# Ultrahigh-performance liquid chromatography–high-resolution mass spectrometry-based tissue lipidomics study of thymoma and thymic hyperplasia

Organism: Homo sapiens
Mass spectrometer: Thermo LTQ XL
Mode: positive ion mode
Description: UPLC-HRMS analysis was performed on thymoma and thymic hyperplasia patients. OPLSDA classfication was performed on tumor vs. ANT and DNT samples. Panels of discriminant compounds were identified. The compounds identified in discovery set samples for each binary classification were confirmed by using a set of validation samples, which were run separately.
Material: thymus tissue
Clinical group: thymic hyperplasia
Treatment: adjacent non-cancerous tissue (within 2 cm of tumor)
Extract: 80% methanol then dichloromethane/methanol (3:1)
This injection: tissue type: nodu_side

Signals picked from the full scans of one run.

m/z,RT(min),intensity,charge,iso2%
799.974,6.11,1.4e4,-,-
705.650,6.11,1.4e4,-,-
704.170,6.11,1.3e4,-,-
703.213,6.11,1.3e4,-,-
773.536,6.12,5.8e4,-,-
175.896,6.12,5.6e4,2,-
156.241,6.12,4.2e4,-,-
198.117,6.12,3.6e4,-,-
176.021,6.12,3.2e4,-,-
176.147,6.12,2.3e4,-,-
703.329,6.12,2.1e4,2,-
703.244,6.12,2.0e4,1,-
703.339,6.12,2.0e4,2,-
703.910,6.12,1.9e4,3,-
1067.354,6.12,1.9e4,2,-
703.279,6.12,1.5e4,-,-
703.967,6.12,1.5e4,1,-
790.555,6.12,1.3e4,-,-
704.068,6.12,1.1e4,3,-
723.047,6.14,4.5e4,2,-
703.824,6.14,2.5e4,2,-
703.307,6.14,2.2e4,2,-
742.560,6.14,2.0e4,-,-
704.003,6.14,1.8e4,3,-
703.159,6.14,1.7e4,-,-
703.979,6.14,1.7e4,3,-
703.189,6.14,1.7e4,1,-
714.554,6.14,1.6e4,-,-
199.990,6.14,1.6e4,-,-
704.159,6.14,1.4e4,-,-
704.286,6.14,1.4e4,2,-
704.238,6.14,1.3e4,-,-
704.147,6.14,1.3e4,-,-
774.551,6.14,1.3e4,-,-
703.200,6.14,1.2e4,-,-
703.105,6.14,1.2e4,-,-
705.283,6.14,1.2e4,-,-
703.455,6.15,4.1e4,3,-
1067.335,6.15,3.4e4,1,-
156.352,6.15,2.8e4,-,-
742.532,6.15,2.6e4,-,-
703.879,6.15,2.0e4,1,-
703.856,6.15,1.8e4,3,-
728.518,6.15,1.7e4,-,-
703.270,6.15,1.5e4,-,-
429.512,6.15,1.4e4,-,-
706.023,6.15,1.4e4,-,-
709.028,6.15,1.2e4,-,-
698.190,6.15,1.2e4,-,-
703.651,6.17,6.7e4,-,-
808.566,6.17,4.3e4,-,-
703.434,6.17,2.9e4,3,-
703.426,6.17,2.7e4,3,-
884.614,6.17,2.7e4,1,-
703.352,6.17,2.4e4,3,-
1067.836,6.17,2.0e4,-,-
703.931,6.17,1.8e4,3,-
703.294,6.17,1.8e4,2,-
703.223,6.17,1.4e4,-,-
702.576,6.17,1.4e4,-,-
391.777,6.17,1.4e4,-,-
704.209,6.17,1.2e4,2,-
703.526,6.18,1.1e5,1,19
704.516,6.18,6.1e4,-,-
704.646,6.18,5.1e4,-,-
787.529,6.18,4.1e4,1,-
685.565,6.18,3.4e4,-,-
703.416,6.18,3.2e4,3,-
703.397,6.18,3.2e4,2,-
708.557,6.18,2.7e4,-,-
704.412,6.18,1.6e4,3,-
703.890,6.18,1.5e4,3,-
777.581,6.18,1.4e4,-,-
703.259,6.18,1.2e4,-,-
705.390,6.18,1.1e4,-,-
703.659,6.19,7.1e4,1,18
703.666,6.19,6.7e4,1,19
703.489,6.19,6.7e4,1,19
704.484,6.19,3.2e4,1,33
707.584,6.19,3.1e4,-,-
704.491,6.19,3.0e4,1,35
371.264,6.19,2.8e4,2,-
703.814,6.19,2.3e4,2,-
1066.347,6.19,1.7e4,-,-
703.989,6.19,1.7e4,3,-
703.250,6.19,1.5e4,-,-
703.958,6.19,1.4e4,3,-
703.949,6.19,1.2e4,-,-
741.560,6.21,1.1e5,-,-
704.654,6.21,2.3e4,-,-
703.311,6.21,1.6e4,-,-
888.594,6.21,1.4e4,-,-
834.581,6.21,1.4e4,-,-
703.283,6.21,1.3e4,-,-
703.671,6.22,5.1e4,1,25
776.579,6.22,4.3e4,-,-
766.541,6.22,3.1e4,-,-
706.562,6.22,2.9e4,-,-
518.491,6.22,1.5e4,-,-
184.073,6.22,1.4e4,-,-
704.040,6.22,1.2e4,-,-
704.012,6.22,1.1e4,3,-
704.534,6.24,3.0e4,-,-
703.736,6.24,3.0e4,-,-
844.614,6.24,1.3e4,-,-
732.521,6.25,2.8e4,-,-
792.604,6.25,2.0e4,-,-
782.533,6.27,1.2e5,1,-
199.990,6.27,2.7e4,-,-
783.461,6.28,2.5e4,-,-
185.377,6.28,2.0e4,-,-
721.585,6.28,1.7e4,-,-
783.022,6.28,1.4e4,3,-
424.450,6.28,1.3e4,-,-
781.569,6.28,1.3e4,-,-
1024.674,6.28,1.1e4,-,-
783.518,6.30,6.8e4,1,-
198.121,6.30,5.6e4,-,-
794.059,6.30,2.4e4,-,-
762.045,6.30,1.6e4,2,-
699.514,6.30,1.4e4,-,-
782.479,6.31,1.0e5,-,-
782.489,6.31,8.1e4,-,-
782.676,6.31,7.9e4,1,-
783.662,6.31,4.4e4,-,-
199.992,6.31,4.1e4,-,-
783.678,6.31,4.1e4,-,-
716.566,6.31,2.6e4,1,-
782.282,6.31,2.4e4,-,-
782.305,6.31,2.3e4,1,-
782.157,6.31,2.1e4,-,-
1165.906,6.31,1.5e4,1,-
338.331,6.31,1.2e4,-,-
782.465,6.33,6.8e4,1,-
782.437,6.33,6.0e4,-,-
818.603,6.33,3.7e4,1,-
195.770,6.33,3.2e4,-,-
782.176,6.33,2.2e4,-,-
781.569,6.33,2.0e4,-,-
866.519,6.33,2.0e4,-,-
1146.336,6.33,1.9e4,-,-
784.647,6.33,1.9e4,3,-
783.846,6.33,1.8e4,-,-
801.542,6.33,1.8e4,2,-
784.809,6.33,1.5e4,-,-
783.998,6.33,1.4e4,-,-
783.960,6.33,1.3e4,-,-
735.562,6.34,6.8e4,-,-
783.505,6.34,6.4e4,1,-
173.907,6.34,4.1e4,-,-
173.795,6.34,3.5e4,-,-
786.593,6.34,3.4e4,-,-
782.337,6.34,3.4e4,2,-
783.702,6.34,3.1e4,1,-
782.292,6.34,3.0e4,2,-
782.362,6.34,3.0e4,2,-
782.353,6.34,2.9e4,2,-
782.922,6.34,2.6e4,2,-
783.821,6.34,1.9e4,-,-
755.051,6.34,1.8e4,-,-
785.001,6.34,1.5e4,-,-
817.548,6.34,1.3e4,-,-
174.018,6.34,1.2e4,-,-
782.272,6.36,3.5e4,2,-
782.346,6.36,3.3e4,3,-
782.321,6.36,3.2e4,2,-
782.875,6.36,2.7e4,2,-
782.253,6.36,2.4e4,2,-
782.198,6.36,2.3e4,2,-
782.224,6.36,2.2e4,1,-
783.394,6.36,2.2e4,3,-
783.411,6.36,1.9e4,3,-
1184.837,6.36,1.7e4,-,-
785.441,6.36,1.5e4,-,-
783.204,6.36,1.5e4,2,-
784.040,6.36,1.4e4,-,-
783.946,6.36,1.4e4,-,-
122.125,6.36,1.2e4,-,-
195.645,6.37,8.0e4,2,-
783.642,6.37,7.6e4,-,-
731.597,6.37,7.0e4,1,-
784.541,6.37,4.9e4,-,-
782.328,6.37,3.9e4,3,-
195.896,6.37,3.5e4,-,-
783.719,6.37,3.3e4,-,-
782.825,6.37,3.2e4,1,-
782.312,6.37,3.1e4,2,-
429.477,6.37,2.9e4,-,-
782.262,6.37,2.9e4,2,-
782.214,6.37,2.4e4,2,-
782.930,6.37,2.2e4,2,-
782.849,6.37,2.1e4,1,-
966.320,6.37,2.1e4,-,-
618.446,6.37,1.9e4,-,-
782.132,6.37,1.6e4,-,-
782.139,6.37,1.5e4,-,-
315.539,6.37,1.4e4,-,-
788.967,6.37,1.3e4,-,-
783.254,6.37,1.3e4,-,-
783.187,6.37,1.2e4,-,-
744.517,6.37,1.2e4,-,-
784.793,6.37,1.1e4,3,-
782.653,6.39,1.1e5,1,17
782.469,6.39,7.8e4,1,20
783.494,6.39,6.5e4,1,-
820.522,6.39,5.4e4,1,-
782.428,6.39,3.7e4,3,-
782.387,6.39,3.4e4,3,-
898.535,6.39,2.3e4,1,-
782.230,6.39,1.7e4,1,-
782.947,6.39,1.6e4,-,-
198.202,6.39,1.2e4,-,-
792.477,6.39,1.2e4,-,-
736.565,6.39,1.1e4,-,-
782.989,6.39,1.1e4,3,-
782.659,6.40,6.2e4,1,22
782.701,6.40,5.7e4,1,-
783.449,6.40,2.6e4,-,-
782.245,6.40,2.4e4,2,-
198.857,6.40,1.5e4,-,-
815.554,6.40,1.3e4,-,-
776.254,6.40,1.1e4,-,-
808.644,6.42,3.7e4,-,-
199.991,6.42,3.6e4,-,-
792.542,6.42,3.1e4,-,-
808.687,6.42,2.5e4,-,-
793.561,6.42,1.9e4,-,-
808.455,6.42,1.8e4,-,-
410.761,6.42,1.5e4,-,-
814.548,6.42,1.4e4,-,-
202.149,6.43,3.4e4,-,-
905.592,6.43,1.9e4,-,-
782.799,6.43,1.8e4,-,-
809.475,6.43,1.3e4,-,-
929.590,6.45,4.6e4,-,-
743.577,6.45,3.2e4,-,-
783.490,6.45,2.8e4,-,-
703.659,6.45,2.3e4,1,-
813.544,6.45,1.5e4,-,-
768.590,6.46,6.0e4,1,-
830.564,6.46,5.4e4,1,-
809.640,6.46,3.4e4,-,-
846.539,6.46,2.4e4,1,-
429.483,6.46,2.3e4,-,-
199.987,6.46,2.3e4,-,-
202.399,6.46,1.7e4,-,-
618.454,6.46,1.6e4,-,-
661.528,6.46,1.5e4,-,-
807.070,6.46,1.3e4,-,-
880.581,6.46,1.2e4,-,-
809.562,6.48,6.2e4,1,-
703.643,6.48,3.4e4,-,-
703.521,6.48,3.3e4,1,-
509.503,6.48,3.1e4,1,-
782.369,6.48,2.5e4,-,-
884.615,6.48,1.7e4,1,-
685.563,6.48,1.7e4,-,-
809.688,6.48,1.6e4,-,-
808.374,6.48,1.5e4,3,-
732.620,6.48,1.4e4,-,-
176.147,6.48,1.2e4,-,-
928.589,6.49,7.0e4,-,-
742.574,6.49,6.7e4,-,-
808.673,6.49,3.2e4,1,-
812.541,6.49,2.8e4,-,-
726.559,6.49,2.4e4,-,-
808.493,6.49,2.4e4,-,-
754.575,6.49,2.3e4,1,-
728.559,6.49,2.1e4,1,-
704.627,6.49,1.4e4,-,-
116.143,6.49,1.4e4,-,-
430.407,6.49,1.1e4,-,-
704.546,6.50,6.2e4,1,-
311.013,6.50,2.4e4,-,-
703.502,6.50,2.2e4,-,-
754.537,6.50,1.9e4,1,-
703.454,6.50,1.5e4,-,-
214.089,6.50,1.3e4,-,-
406.329,6.50,1.2e4,-,-
703.612,6.52,1.1e5,-,-
732.536,6.52,5.3e4,-,-
782.524,6.52,5.3e4,-,-
732.584,6.52,5.2e4,1,-
116.070,6.52,2.8e4,-,-
773.539,6.52,2.7e4,-,-
274.274,6.52,1.4e4,-,-
810.530,6.52,1.2e4,-,-
808.633,6.53,6.8e4,-,-
930.603,6.53,1.4e4,-,-
704.645,6.53,1.3e4,-,-
780.588,6.53,1.2e4,-,-
808.556,6.56,4.0e4,1,-
816.587,6.56,2.2e4,-,-
732.607,6.56,1.7e4,-,-
250.956,6.56,1.3e4,-,-
1181.751,6.56,1.2e4,-,-
774.541,6.58,6.0e4,1,-
758.724,6.58,4.1e4,-,-
680.480,6.58,1.9e4,-,-
750.047,6.58,1.3e4,-,-
796.523,6.59,4.8e4,1,-
759.034,6.59,2.2e4,-,-
182.577,6.59,1.1e4,-,-
703.607,6.61,4.2e4,-,-
785.605,6.61,3.8e4,-,-
758.871,6.61,3.7e4,-,-
759.842,6.61,2.1e4,-,-
1172.835,6.61,2.1e4,-,-
842.521,6.61,2.0e4,-,-
758.172,6.61,1.9e4,-,-
198.040,6.61,1.2e4,-,-
758.010,6.61,1.2e4,-,-
758.458,6.62,9.7e4,1,20
758.442,6.62,9.1e4,1,20
198.120,6.62,6.4e4,-,-
761.595,6.62,5.7e4,1,-
725.531,6.62,4.2e4,-,-
758.315,6.62,3.5e4,-,-
778.043,6.62,3.0e4,-,-
758.161,6.62,3.0e4,-,-
769.559,6.62,2.9e4,2,-
830.546,6.62,2.9e4,1,-
758.991,6.62,2.7e4,-,-
759.068,6.62,2.6e4,-,-
758.932,6.62,2.6e4,3,-
758.221,6.62,2.5e4,-,-
759.082,6.62,2.3e4,3,-
759.218,6.62,2.0e4,-,-
758.180,6.62,1.9e4,-,-
758.121,6.62,1.7e4,-,-
794.052,6.62,1.4e4,-,-
761.138,6.62,1.2e4,-,-
760.554,6.64,1.0e5,-,-
758.767,6.64,6.0e4,1,-
758.749,6.64,5.2e4,1,-
758.278,6.64,3.1e4,-,-
759.802,6.64,2.8e4,-,-
759.182,6.64,2.4e4,-,-
759.003,6.64,1.8e4,-,-
838.564,6.64,1.7e4,-,-
760.910,6.64,1.6e4,-,-
1149.341,6.64,1.5e4,-,-
760.855,6.64,1.5e4,-,-
761.033,6.64,1.5e4,-,-
758.049,6.64,1.5e4,-,-
761.307,6.64,1.4e4,-,-
759.252,6.64,1.4e4,-,-
758.687,6.65,7.6e4,1,30
189.770,6.65,5.0e4,-,-
758.846,6.65,3.7e4,2,-
273.494,6.65,3.0e4,-,-
758.306,6.65,3.0e4,1,-
168.685,6.65,2.5e4,-,-
758.940,6.65,2.2e4,3,-
1156.827,6.65,2.1e4,-,-
764.675,6.65,2.0e4,-,-
758.149,6.65,1.8e4,-,-
190.146,6.65,1.7e4,-,-
757.948,6.65,1.3e4,-,-
699.515,6.67,4.7e4,1,-
199.994,6.67,4.6e4,-,-
758.801,6.67,4.5e4,2,-
758.857,6.67,3.3e4,2,-
759.043,6.67,3.0e4,3,-
757.572,6.67,2.9e4,-,-
758.950,6.67,2.8e4,3,-
758.915,6.67,2.8e4,-,-
837.608,6.67,2.5e4,-,-
758.189,6.67,2.4e4,-,-
758.093,6.67,2.2e4,-,-
759.018,6.67,2.0e4,3,-
758.107,6.67,2.0e4,-,-
710.512,6.67,1.9e4,-,-
192.610,6.67,1.3e4,-,-
758.824,6.68,4.3e4,1,-
758.325,6.68,4.1e4,2,-
761.006,6.68,3.7e4,1,-
758.260,6.68,3.6e4,2,-
758.290,6.68,3.3e4,-,-
758.235,6.68,3.1e4,-,-
758.202,6.68,2.6e4,-,-
758.966,6.68,2.5e4,3,-
759.890,6.68,2.4e4,-,-
758.923,6.68,2.3e4,3,-
758.212,6.68,2.2e4,-,-
759.129,6.68,2.0e4,-,-
760.987,6.68,1.4e4,-,-
198.202,6.68,1.4e4,-,-
760.003,6.68,1.3e4,-,-
758.037,6.68,1.3e4,-,-
1170.340,6.68,1.2e4,-,-
189.645,6.70,9.8e4,-,-
758.814,6.70,5.5e4,2,-
758.338,6.70,5.2e4,3,-
189.896,6.70,4.1e4,-,-
777.541,6.70,3.5e4,-,-
759.752,6.70,3.4e4,-,-
966.302,6.70,2.8e4,-,-
799.963,6.70,2.6e4,-,-
758.894,6.70,2.6e4,2,-
